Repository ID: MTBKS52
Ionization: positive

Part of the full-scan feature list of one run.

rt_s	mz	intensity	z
654	110.522	7.1e0	-
655	182.201	4.1e0	-
655	154.992	2.0e1	-
656	223.996	6.1e0	-
656	110.021	3.5e1	-
657	303.895	6.1e0	-
657	108.970	2.0e0	-
658	112.518	1.9e1	-
658	702.369	2.0e0	-
659	101.073	9.8e0	-
659	259.211	5.1e0	-
659	112.085	2.0e0	-
659	145.954	1.2e1	-
659	243.891	1.0e1	-
659	101.508	8.3e0	-
660	505.274	3.1e1	-
660	487.258	2.3e1	-
660	114.015	5.1e0	-
661	274.854	5.1e0	-
661	139.994	2.5e1	-
661	158.006	1.0e1	-
661	102.026	7.1e0	-
661	169.987	7.1e0	-
662	114.969	9.1e0	-
662	159.971	8.1e0	-
662	562.195	4.1e0	-
662	317.217	3.0e0	-
662	147.969	3.0e0	-
662	184.992	2.3e1	-
662	112.961	1.0e1	-
662	488.250	8.1e0	-
663	127.978	5.1e0	-
663	142.959	4.2e0	-
663	100.112	2.0e0	-
663	532.216	2.0e0	-
663	128.954	3.0e1	-
663	117.956	7.1e0	-
663	138.983	6.4e0	-
663	262.889	3.0e0	-
663	182.191	2.0e0	-
664	115.964	1.9e1	-
664	141.001	1.3e1	-
665	259.206	8.1e0	-
665	102.127	3.0e0	-
665	149.148	3.0e0	-
665	112.523	1.2e1	-
665	171.993	6.1e0	-
666	114.020	4.1e0	-
666	186.967	3.6e1	-
666	113.018	1.7e1	-
666	101.081	7.3e0	-
667	313.915	7.1e0	-
667	732.118	2.0e0	-
668	143.962	1.9e1	-
668	112.951	9.1e0	-
668	240.098	8.1e0	-
668	287.633	1.2e1	-
669	278.129	2.0e0	-
670	223.990	6.1e0	-
670	334.153	3.2e0	-
670	109.109	3.0e0	-
670	130.970	3.0e1	-
670	143.964	2.0e1	-
671	112.517	2.1e1	-
671	353.265	1.4e1	-
671	506.272	1.0e1	-
671	602.298	3.0e0	-
671	333.142	3.8e0	-
672	139.990	3.3e1	-
672	113.019	1.4e1	-
672	158.003	1.1e1	-
672	256.922	4.1e0	-
672	143.042	3.0e0	-
672	277.224	2.0e1	-
672	102.034	4.1e0	-
673	186.962	3.2e1	-
673	580.289	2.0e1	-
673	338.282	5.1e0	-
674	111.522	3.1e1	-
674	497.314	1.9e1	-
674	140.999	1.5e1	-
674	153.992	1.0e1	-
674	158.006	1.0e1	-
674	100.017	6.1e0	-
674	300.977	3.5e0	-
674	278.629	3.4e0	-
674	114.020	5.1e0	-
674	284.917	5.1e0	-
675	334.246	1.8e1	-
675	102.125	5.1e0	-
676	139.996	2.9e1	-
676	112.964	9.1e0	-
676	159.971	8.1e0	-
677	497.322	1.2e1	-
677	334.256	3.0e1	-
677	635.209	1.6e1	-
678	140.963	9.1e0	-
678	127.970	4.1e0	-
678	167.988	3.0e0	-
678	100.011	1.1e1	-
